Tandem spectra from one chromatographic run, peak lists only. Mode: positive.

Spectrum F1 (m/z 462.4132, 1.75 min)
462.416(1.00)
445.189(0.04)
445.116(0.02)
429.096(0.02)
427.347(0.02)
417.252(0.02)
402.237(0.02)
389.161(0.01)
389.133(0.02)
363.314(0.05)
343.206(0.02)
343.185(0.04)
341.210(0.02)
341.018(0.04)
282.178(0.04)
281.178(0.03)
100.113(0.26)
83.087(0.03)

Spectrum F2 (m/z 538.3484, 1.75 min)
538.352(1.00)
521.422(0.57)
520.409(0.09)
503.406(0.62)
497.283(0.12)
493.236(0.13)
485.402(0.16)
478.185(0.11)
467.390(0.14)
465.180(0.21)
443.372(0.08)
439.253(0.29)
437.173(0.11)
391.357(0.22)
305.175(0.17)
263.129(0.11)
259.014(0.28)
100.112(0.22)

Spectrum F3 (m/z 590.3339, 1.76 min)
590.336(0.68)
491.230(0.49)
435.170(1.00)
417.159(0.01)
379.105(0.09)
229.001(0.26)
183.041(0.09)
165.031(0.03)
147.020(0.01)
117.011(0.01)
100.113(0.06)

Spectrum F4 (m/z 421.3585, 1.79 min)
421.363(0.72)
404.234(0.59)
380.223(0.08)
330.161(0.23)
329.156(0.07)
321.209(0.12)
320.197(1.00)
319.196(0.35)
281.157(0.54)
260.160(0.10)
259.150(0.08)
217.034(0.10)
186.084(0.14)
185.081(0.21)
157.014(0.10)
139.003(0.13)
129.018(0.19)
59.064(0.18)

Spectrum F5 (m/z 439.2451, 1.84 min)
439.248(0.19)
379.215(0.17)
320.198(0.02)
319.195(1.00)
263.128(0.02)
207.102(0.02)
135.080(0.02)

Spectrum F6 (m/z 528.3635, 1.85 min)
528.363(1.00)
511.409(0.02)
493.377(0.01)
487.313(0.01)
487.201(0.13)
469.289(0.40)
425.261(0.04)
353.121(0.01)
345.296(0.02)
339.288(0.03)
329.207(0.04)
328.205(0.04)
327.192(0.01)
289.271(0.01)
219.056(0.01)
161.018(0.03)
133.085(0.01)
104.108(0.03)

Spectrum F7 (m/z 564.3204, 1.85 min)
564.322(1.00)
547.278(0.03)
547.259(0.03)
529.427(0.04)
465.217(0.15)
413.199(0.03)
340.253(0.24)
339.252(0.25)
331.144(0.24)
313.134(0.08)
283.188(0.03)
237.163(0.08)
235.148(0.42)
225.069(0.03)
223.149(0.05)
220.124(0.05)
119.084(0.03)
100.112(0.13)

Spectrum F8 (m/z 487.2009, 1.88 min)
487.201(1.00)
443.318(0.05)
438.234(0.01)
416.352(0.01)
392.358(0.01)
353.125(0.11)
323.196(0.01)
319.183(0.01)
319.149(0.01)
219.056(0.14)
157.062(0.01)

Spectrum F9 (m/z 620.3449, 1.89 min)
620.351(0.90)
585.450(0.02)
560.366(0.03)
560.197(0.02)
521.423(0.05)
521.245(0.21)
504.272(0.03)
503.420(0.06)
465.178(1.00)
445.206(0.02)
409.125(0.03)
259.012(0.21)
213.051(0.08)
195.039(0.02)
184.072(0.12)
100.112(0.08)

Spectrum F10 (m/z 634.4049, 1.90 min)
634.408(1.00)
632.383(0.01)
617.177(0.09)
574.336(0.02)
572.171(0.01)
535.278(0.01)
533.341(0.01)
499.150(0.02)
381.170(0.01)
309.211(0.01)
237.164(0.02)
184.072(0.15)
144.154(0.01)
143.153(0.05)
132.141(0.02)
125.001(0.01)
119.084(0.01)
100.112(0.01)

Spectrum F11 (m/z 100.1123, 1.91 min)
100.114(0.59)
83.088(0.73)
55.058(1.00)
53.043(0.03)

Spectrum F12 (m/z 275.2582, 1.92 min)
256.976(0.17)
256.959(0.73)
240.174(0.25)
234.120(0.17)
233.113(0.17)
216.134(0.16)
215.038(0.56)
192.955(0.23)
191.093(0.22)
154.982(0.20)
154.975(0.92)
147.057(0.20)
131.960(0.59)
118.924(0.30)
113.952(1.00)
107.066(0.11)
98.971(0.38)
71.084(0.09)

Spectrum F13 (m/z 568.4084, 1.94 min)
568.407(0.14)
510.355(1.00)
492.343(0.07)
184.073(0.12)
104.108(0.02)

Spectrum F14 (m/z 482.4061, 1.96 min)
482.401(1.00)
465.378(0.28)
283.175(0.84)
239.150(0.03)
221.138(0.02)
195.122(0.03)
184.073(0.02)
177.112(0.12)
133.086(0.21)
104.107(0.03)
89.061(0.13)

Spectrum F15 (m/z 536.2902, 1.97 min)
536.284(0.28)
519.399(0.25)
503.106(0.05)
501.392(0.13)
501.379(0.09)
491.229(0.22)
480.218(0.03)
478.191(0.04)
476.239(0.03)
435.167(1.00)
434.156(0.08)
415.188(0.04)
415.028(0.06)
379.109(0.13)
281.048(0.03)
229.002(0.20)
184.071(0.07)
183.040(0.09)

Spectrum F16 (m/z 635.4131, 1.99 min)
635.409(1.00)
618.167(0.02)
575.355(0.02)
575.305(0.02)
575.254(0.01)
575.183(0.02)
573.191(0.02)
553.289(0.02)
553.251(0.11)
548.376(0.05)
536.402(0.03)
534.298(0.01)
355.249(0.02)
184.073(0.04)
119.085(0.02)
104.108(0.02)
101.113(0.03)
59.066(0.02)

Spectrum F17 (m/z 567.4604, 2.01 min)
567.465(1.00)
550.451(0.05)
549.439(0.17)
532.455(0.12)
531.438(0.10)
526.246(0.10)
522.411(0.06)
514.442(0.09)
510.355(0.13)
509.383(0.19)
507.341(0.14)
507.280(0.20)
466.181(0.19)
465.184(0.13)
447.278(0.25)
319.190(0.07)
259.016(0.05)
59.063(0.40)

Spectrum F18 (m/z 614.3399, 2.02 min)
597.499(0.07)
597.455(0.50)
579.495(0.11)
579.482(0.08)
561.486(0.11)
554.313(0.22)
532.334(1.00)
473.264(0.41)
451.215(0.25)
429.235(0.06)
415.255(0.63)
371.228(0.08)
262.083(0.05)
221.130(0.05)
177.111(0.13)
133.085(0.16)
104.107(0.10)
89.058(0.06)

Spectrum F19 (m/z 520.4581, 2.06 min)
520.456(0.90)
503.420(0.01)
503.255(1.00)
502.328(0.02)
447.192(0.46)
391.135(0.01)
369.181(0.05)
313.120(0.23)
283.108(0.02)
257.057(0.02)
239.150(0.02)
227.043(0.02)
184.073(0.03)
175.016(0.02)
171.116(0.03)
133.062(0.01)
100.113(0.12)
83.050(0.01)

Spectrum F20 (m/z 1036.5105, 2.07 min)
1036.506(0.32)
548.298(0.46)
547.268(0.01)
531.274(1.00)
506.360(0.02)
411.177(0.03)
397.202(0.06)
307.118(0.02)
263.128(0.02)
133.063(0.01)
119.085(0.03)

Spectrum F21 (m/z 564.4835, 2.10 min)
564.480(1.00)
547.434(0.57)
547.269(0.15)
529.427(0.49)
511.417(0.13)
504.248(0.06)
493.406(0.13)
433.334(0.16)
415.322(0.13)
397.309(0.08)
395.326(0.03)
331.267(0.03)
305.244(0.03)
284.194(0.03)
279.127(0.03)
255.210(0.03)
133.064(0.03)
100.114(0.10)

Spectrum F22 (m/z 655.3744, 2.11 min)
655.381(1.00)
638.305(0.08)
637.304(0.20)
619.409(0.08)
595.518(0.43)
595.411(0.51)
595.320(0.39)
573.413(0.23)
535.466(0.11)
535.304(0.11)
512.309(0.15)
431.132(0.07)
301.210(0.22)
285.130(0.14)
279.215(0.22)
167.157(0.08)
125.108(0.98)
123.092(0.11)

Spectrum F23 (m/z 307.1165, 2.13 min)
307.117(1.00)
265.144(0.61)
238.160(0.05)
237.150(0.16)
191.187(0.05)
191.174(0.09)
187.027(0.14)
181.072(0.09)
178.049(0.32)
177.105(0.18)
163.081(0.04)
149.024(0.08)
133.066(0.43)
125.108(0.15)
105.072(0.14)
98.975(0.14)
57.078(0.10)
55.053(0.15)

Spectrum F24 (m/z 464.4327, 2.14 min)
464.432(0.63)
447.343(0.44)
447.125(0.08)
446.315(0.10)
446.293(0.14)
429.340(0.32)
429.325(0.08)
411.327(0.28)
401.336(0.20)
383.325(0.09)
310.310(0.20)
303.188(0.08)
292.302(0.38)
285.199(0.09)
223.169(0.13)
171.138(1.00)
163.144(0.06)
88.113(0.53)

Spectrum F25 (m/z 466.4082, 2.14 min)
466.405(1.00)
449.358(0.38)
431.351(0.47)
421.346(0.04)
413.341(0.35)
406.176(0.06)
403.354(0.29)
395.329(0.07)
389.338(0.09)
345.208(0.03)
334.200(0.03)
315.232(0.04)
307.257(0.03)
305.243(0.03)
279.230(0.07)
251.204(0.02)
239.148(0.14)
133.086(0.03)

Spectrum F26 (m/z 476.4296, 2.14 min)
476.430(1.00)
441.365(0.01)
416.311(0.01)
416.278(0.06)
416.232(0.02)
377.330(0.01)
364.181(0.02)
356.256(0.06)
356.217(0.21)
355.273(0.02)
355.257(0.02)
355.214(0.06)
313.202(0.01)
296.198(0.65)
295.194(0.34)
195.121(0.01)
100.113(0.20)
83.087(0.02)

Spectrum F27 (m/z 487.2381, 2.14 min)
487.235(1.00)
470.391(0.01)
469.216(0.01)
443.331(0.01)
443.316(0.01)
431.171(0.01)
427.304(0.01)
427.209(0.01)
414.040(0.01)
281.128(0.01)
281.070(0.18)
235.108(0.23)
217.099(0.12)
179.004(0.01)
151.051(0.04)
133.038(0.01)
69.075(0.01)

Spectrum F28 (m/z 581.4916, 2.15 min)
564.556(0.24)
564.420(0.32)
564.404(0.16)
564.344(0.08)
563.491(0.71)
563.434(0.16)
563.405(0.28)
546.421(0.70)
523.347(0.72)
521.352(0.23)
521.280(0.30)
521.242(0.30)
461.283(1.00)
325.210(0.86)
302.214(0.28)
219.180(0.44)
119.084(0.15)
59.065(0.24)

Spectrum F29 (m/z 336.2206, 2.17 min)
301.169(0.02)
295.193(1.00)
166.089(0.01)

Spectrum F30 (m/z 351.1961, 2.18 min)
334.303(0.64)
332.955(0.03)
316.918(0.03)
310.170(1.00)
308.151(0.08)
298.914(0.03)
291.171(0.03)
268.158(0.04)
250.160(0.04)
238.139(0.04)
180.099(0.03)
152.099(0.37)
151.095(0.91)
143.156(0.03)
133.088(0.17)
127.092(0.03)
90.064(0.08)
89.059(0.19)

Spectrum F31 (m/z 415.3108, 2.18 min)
355.250(0.06)
355.216(0.18)
313.204(0.02)
295.194(1.00)
119.085(0.02)

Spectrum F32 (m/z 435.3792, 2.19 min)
418.183(0.09)
417.341(0.22)
399.327(0.17)
399.307(0.08)
379.102(0.26)
377.195(0.32)
375.238(0.08)
375.201(0.12)
352.192(0.19)
352.154(0.06)
295.201(0.07)
229.004(0.28)
183.042(0.10)
159.023(0.11)
127.082(0.05)
119.082(0.05)
84.079(0.07)
59.063(1.00)

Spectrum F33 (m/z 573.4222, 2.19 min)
573.418(1.00)
555.444(0.01)
537.355(0.01)
532.175(0.02)
513.322(0.12)
513.262(0.01)
513.241(0.01)
513.219(0.01)
471.201(0.01)
469.331(0.01)
453.183(0.27)
317.188(0.02)
289.150(0.01)
287.159(0.01)
279.228(0.01)
277.211(0.01)
256.966(0.01)

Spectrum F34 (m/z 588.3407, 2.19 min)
571.478(0.16)
553.432(0.05)
532.252(0.04)
530.381(0.19)
528.299(0.09)
489.250(0.06)
489.225(0.08)
487.313(0.10)
471.307(0.06)
468.160(0.45)
433.403(0.06)
433.154(1.00)
425.318(0.04)
377.089(0.15)
321.028(0.09)
281.245(0.10)
244.999(0.07)
100.113(0.46)

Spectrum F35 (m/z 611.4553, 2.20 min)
594.482(0.08)
576.469(0.09)
558.456(0.04)
553.251(0.03)
551.436(0.91)
540.453(0.01)
524.372(0.03)
431.129(0.01)
355.213(0.05)
313.205(0.02)
295.195(1.00)
280.234(0.02)
279.231(0.02)
277.216(0.01)
184.072(0.01)

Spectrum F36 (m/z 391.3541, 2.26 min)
391.355(0.49)
373.301(0.02)
331.147(0.03)
316.195(0.02)
308.235(0.02)
308.195(0.02)
308.163(0.04)
279.168(0.02)
279.155(0.04)
235.139(0.02)
207.096(0.02)
167.034(0.18)
163.103(0.04)
149.024(1.00)
113.133(0.03)
71.087(0.02)
59.063(0.11)
57.071(0.02)

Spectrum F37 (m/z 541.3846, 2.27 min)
541.387(1.00)
524.429(0.38)
506.432(0.15)
505.424(0.05)
481.205(0.07)
470.409(0.04)
377.237(0.07)
328.206(0.87)
327.201(0.86)
284.183(0.05)
283.175(0.04)
280.232(0.05)
221.140(0.05)
178.114(0.08)
177.110(0.14)
134.090(0.09)
133.086(0.34)
89.061(0.15)

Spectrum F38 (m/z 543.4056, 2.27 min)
543.401(1.00)
526.456(0.02)
526.443(0.03)
526.318(0.02)
525.491(0.03)
525.385(0.05)
508.451(0.02)
506.359(0.03)
506.289(0.02)
490.425(0.04)
483.285(0.04)
483.206(0.02)
472.438(0.02)
459.216(0.02)
423.177(0.02)
330.209(0.02)
321.237(0.02)
59.061(0.03)

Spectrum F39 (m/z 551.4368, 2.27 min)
551.441(1.00)
534.291(0.93)
533.469(0.04)
533.447(0.08)
515.452(0.06)
498.402(0.08)
491.319(0.06)
414.193(0.08)
295.196(0.29)
238.166(0.08)
237.165(0.10)
235.151(0.06)
185.081(0.04)
184.074(0.04)
133.066(0.07)
120.090(0.14)
119.085(0.22)
59.063(0.11)

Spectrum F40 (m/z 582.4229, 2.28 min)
582.430(0.20)
524.371(1.00)
506.375(0.02)
506.356(0.03)
341.321(0.01)
184.073(0.12)
104.108(0.02)

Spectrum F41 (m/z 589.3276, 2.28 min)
589.325(1.00)
587.566(0.01)
469.193(0.01)
59.064(0.12)

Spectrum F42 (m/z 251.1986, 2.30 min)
251.200(0.48)
233.192(0.18)
205.086(0.08)
177.057(0.25)
173.961(0.04)
167.123(0.15)
167.105(0.08)
149.067(0.07)
149.022(1.00)
124.084(0.03)
121.036(0.07)
109.105(0.08)
95.087(0.04)
93.070(0.03)
81.072(0.05)
79.058(0.05)
67.056(0.14)
59.061(0.02)

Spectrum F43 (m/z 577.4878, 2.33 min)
559.471(0.34)
541.461(0.07)
532.278(1.00)
531.272(0.06)
523.452(0.03)
478.201(0.04)
435.346(0.06)
412.181(0.06)
411.181(0.03)
398.203(0.11)
391.356(0.05)
321.209(0.08)
264.132(0.05)
263.128(0.07)
185.118(0.04)
133.065(0.07)
120.090(0.12)
119.085(0.27)

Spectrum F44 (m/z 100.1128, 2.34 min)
100.114(0.67)
83.088(0.71)
55.058(1.00)
53.042(0.04)

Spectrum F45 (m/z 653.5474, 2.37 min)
653.545(1.00)
636.340(0.01)
636.304(0.02)
636.283(0.05)
593.507(0.01)
593.438(0.01)
593.274(0.01)
580.227(0.02)
546.344(0.01)
525.387(0.01)
525.369(0.01)
524.364(0.01)
371.227(0.03)
347.169(0.01)
337.201(0.01)
184.074(0.01)
100.109(0.01)
59.063(0.09)

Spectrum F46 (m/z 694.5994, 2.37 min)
694.596(1.00)
656.443(0.01)
636.462(0.01)
636.421(0.01)
634.446(0.28)
634.337(0.01)
634.312(0.01)
633.430(0.02)
595.492(0.01)
579.535(0.38)
559.463(0.01)
524.359(0.02)
391.361(0.01)
307.263(0.01)
253.257(0.01)
184.074(0.03)
100.113(0.13)
83.085(0.01)

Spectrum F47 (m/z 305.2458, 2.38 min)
303.212(0.89)
288.147(0.52)
263.155(1.00)
221.117(0.31)
175.079(0.54)
121.104(0.79)
114.061(0.82)
113.060(0.87)
109.105(0.21)
59.066(0.32)

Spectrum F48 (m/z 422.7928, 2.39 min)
422.792(1.00)
381.231(0.07)
323.225(0.37)
322.216(0.08)
321.210(0.84)
296.054(0.08)
240.102(0.14)
222.022(0.07)
208.006(0.03)
192.957(0.11)
184.072(0.24)
181.018(0.03)
162.947(0.05)
136.930(0.03)
135.925(0.04)
118.920(0.05)
112.993(0.10)
104.110(0.04)

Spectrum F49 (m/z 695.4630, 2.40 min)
695.466(0.36)
661.208(0.02)
635.453(0.03)
635.432(0.02)
635.199(0.02)
617.189(0.02)
605.188(0.08)
580.544(0.06)
580.512(0.02)
562.313(0.03)
554.834(0.04)
554.333(1.00)
546.352(0.02)
487.270(0.02)
262.084(0.02)
203.007(0.03)
104.107(0.08)
100.113(0.02)

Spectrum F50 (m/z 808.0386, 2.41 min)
808.031(0.33)
562.309(0.01)
547.354(0.01)
546.352(1.00)
487.278(0.18)
104.107(0.02)

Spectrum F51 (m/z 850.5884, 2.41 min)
850.589(1.00)
568.336(0.07)
546.351(0.65)
487.279(0.13)
465.234(0.18)
104.108(0.01)

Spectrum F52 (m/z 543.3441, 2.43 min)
543.346(1.00)
541.606(0.01)
513.808(0.05)
506.359(0.10)
506.297(0.02)
504.805(0.01)
484.245(0.01)
459.218(0.04)
447.281(0.01)
423.215(0.01)
341.305(0.03)
319.228(0.01)
316.948(0.01)
240.101(0.01)
184.074(0.01)
162.943(0.01)
104.107(0.08)
86.099(0.01)

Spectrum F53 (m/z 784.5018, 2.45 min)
767.372(0.10)
726.440(0.08)
726.412(0.11)
725.434(0.15)
724.481(0.06)
724.425(0.16)
724.387(0.17)
724.354(0.08)
702.436(0.08)
633.441(0.11)
622.304(0.12)
604.305(1.00)
601.402(0.17)
546.350(0.19)
525.372(0.33)
524.391(0.26)
524.367(0.20)
184.073(0.35)

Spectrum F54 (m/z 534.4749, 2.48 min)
534.473(1.00)
517.415(0.01)
481.398(0.01)
475.230(0.01)
439.125(0.01)
435.368(0.02)
435.286(0.01)
433.164(0.01)
433.143(0.01)
397.050(0.01)
281.170(0.01)
239.145(0.02)
134.066(0.01)
133.064(0.01)
120.089(0.02)
119.087(0.02)
100.113(0.12)
83.086(0.01)

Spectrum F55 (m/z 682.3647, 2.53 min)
682.362(1.00)
680.187(0.01)
637.305(0.28)
581.241(0.14)
525.180(0.03)
469.115(0.01)
393.085(0.01)
337.022(0.01)

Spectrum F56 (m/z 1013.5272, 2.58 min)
1013.515(0.42)
974.924(0.09)
893.260(0.02)
737.418(0.01)
736.410(0.97)
659.285(0.01)
654.332(0.26)
638.304(0.02)
637.305(1.00)
581.247(0.14)
525.174(0.02)
376.320(0.01)
100.113(0.03)

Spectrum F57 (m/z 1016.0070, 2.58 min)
1015.995(0.54)
977.447(0.02)
977.412(0.02)
740.405(0.03)
738.429(0.04)
738.400(0.03)
737.417(0.07)
736.409(0.84)
735.267(0.05)
697.278(0.02)
660.305(0.03)
659.283(1.00)
656.339(0.02)
639.312(0.02)
638.305(0.06)
637.304(0.02)
582.249(0.02)
100.112(0.03)

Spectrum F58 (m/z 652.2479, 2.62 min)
645.315(0.06)
643.314(0.05)
637.312(0.03)
637.282(0.05)
635.293(1.00)
581.248(0.04)
579.227(0.03)
553.352(0.07)
184.077(0.09)
89.057(0.01)

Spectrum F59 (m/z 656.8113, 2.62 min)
656.809(0.30)
654.331(0.13)
648.296(0.03)
640.313(0.07)
639.312(1.00)
638.311(0.04)
637.305(0.96)
584.248(0.01)
583.250(0.35)
582.246(0.08)
581.244(0.32)
527.186(0.08)
526.186(0.04)
525.177(0.08)
471.121(0.02)
394.092(0.02)
393.087(0.03)
337.023(0.03)

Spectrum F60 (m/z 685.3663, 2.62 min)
685.371(1.00)
644.318(0.37)
643.311(0.01)
640.342(0.04)
640.319(0.11)
640.289(0.03)
639.297(0.01)
625.440(0.01)
625.314(0.02)
584.253(0.08)
583.266(0.03)
570.403(0.03)
570.386(0.02)
528.187(0.01)
430.099(0.01)
220.176(0.01)

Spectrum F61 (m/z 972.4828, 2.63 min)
972.479(0.25)
654.331(0.34)
638.309(0.03)
637.304(1.00)
581.242(0.17)
525.181(0.02)

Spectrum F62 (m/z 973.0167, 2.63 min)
655.335(0.16)
654.331(0.31)
638.309(0.53)
637.304(1.00)
582.246(0.06)
581.241(0.15)
525.176(0.02)

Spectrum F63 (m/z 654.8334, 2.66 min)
654.832(0.02)
638.310(0.38)
637.305(1.00)
582.247(0.11)
581.243(0.48)
526.185(0.02)
525.180(0.13)
469.117(0.02)
393.086(0.04)
337.024(0.04)

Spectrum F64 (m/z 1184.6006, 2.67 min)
1184.600(0.52)
654.335(0.06)
637.305(0.17)
581.246(0.01)
548.300(0.07)
531.274(1.00)
411.181(0.02)
397.201(0.05)
307.117(0.02)
263.128(0.01)
119.086(0.02)

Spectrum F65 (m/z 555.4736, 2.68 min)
555.469(1.00)
519.478(0.04)
502.434(0.01)
495.328(0.01)
495.211(0.03)
451.193(0.01)
421.192(0.05)
420.194(0.05)
391.243(0.01)
100.116(0.01)
59.064(0.13)

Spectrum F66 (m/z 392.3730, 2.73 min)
392.373(1.00)
375.288(0.03)
357.286(0.02)
332.000(0.03)
310.170(0.03)
309.166(0.09)
280.154(0.02)
271.941(0.11)
267.159(0.02)
167.035(0.07)
151.097(0.07)
150.027(0.28)
149.023(0.47)
121.028(0.02)
113.130(0.02)
100.112(0.02)
88.114(0.03)
71.087(0.03)

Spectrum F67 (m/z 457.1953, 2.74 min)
440.298(0.04)
440.272(0.08)
440.205(0.07)
439.360(0.04)
413.411(0.05)
413.188(0.05)
397.257(0.08)
397.234(0.23)
337.198(0.04)
291.138(0.23)
281.051(1.00)
265.016(0.08)
217.124(0.77)
175.066(0.08)
159.077(0.05)
133.010(0.06)
117.035(0.16)
88.114(0.06)

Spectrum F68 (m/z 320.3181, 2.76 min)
320.316(0.46)
303.289(0.82)
303.142(0.01)
261.124(0.09)
260.115(0.02)
237.169(0.06)
215.149(0.01)
200.060(0.04)
107.072(1.00)
100.111(0.02)
98.975(0.04)
89.060(0.38)
85.099(0.02)
63.046(0.02)
59.064(0.01)
57.073(0.07)

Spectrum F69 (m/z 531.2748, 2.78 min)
531.272(1.00)
529.583(0.01)
411.179(0.08)
397.198(0.12)
307.116(0.05)
279.122(0.01)
263.127(0.09)
261.112(0.01)
243.101(0.02)
237.163(0.01)
235.148(0.03)
199.110(0.01)
135.080(0.02)
133.064(0.10)
129.056(0.01)
119.086(0.51)
117.071(0.01)
91.056(0.01)

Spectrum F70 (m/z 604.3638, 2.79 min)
604.361(1.00)
544.379(0.03)
544.203(0.02)
531.268(0.13)
397.195(0.01)
323.276(0.01)
323.264(0.01)
133.060(0.01)
119.084(0.01)
100.112(0.01)
74.098(0.22)
59.060(0.01)

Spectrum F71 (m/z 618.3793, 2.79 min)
531.271(1.00)
411.182(0.06)
397.202(0.13)
338.229(0.01)
307.117(0.03)
263.126(0.07)
235.147(0.02)
133.066(0.05)
119.086(0.16)
88.113(0.75)
88.077(0.21)

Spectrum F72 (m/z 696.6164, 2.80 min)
696.611(1.00)
679.497(0.02)
679.472(0.01)
658.436(0.01)
636.458(0.05)
581.542(0.03)
579.481(0.01)
356.213(0.01)
317.268(0.03)
309.281(0.05)
299.261(0.01)
281.246(0.03)
133.090(0.01)
100.114(0.14)
83.087(0.01)
59.064(0.01)

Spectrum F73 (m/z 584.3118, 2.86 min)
584.312(1.00)
567.475(0.02)
549.452(0.04)
548.372(0.01)
539.256(0.74)
483.192(0.11)
371.214(0.02)
298.126(0.01)
287.144(0.02)
253.124(0.02)
231.079(0.06)
219.176(0.02)
175.014(0.05)
159.081(0.18)
145.062(0.01)
144.054(0.01)
133.063(0.02)
107.049(0.02)

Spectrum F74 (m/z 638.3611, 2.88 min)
638.361(1.00)
621.312(0.02)
582.246(0.04)
578.384(0.01)
565.239(0.01)
539.257(0.11)
526.188(0.01)
483.194(0.01)
231.079(0.01)
159.081(0.02)
100.113(0.10)
83.087(0.01)

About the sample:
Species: Homo sapiens
Sample: clinical group: scleroderma with PAH; method: reversed-phase LC-MS, positive mode, QTOF; material: plasma; treatment: peak exercise
Data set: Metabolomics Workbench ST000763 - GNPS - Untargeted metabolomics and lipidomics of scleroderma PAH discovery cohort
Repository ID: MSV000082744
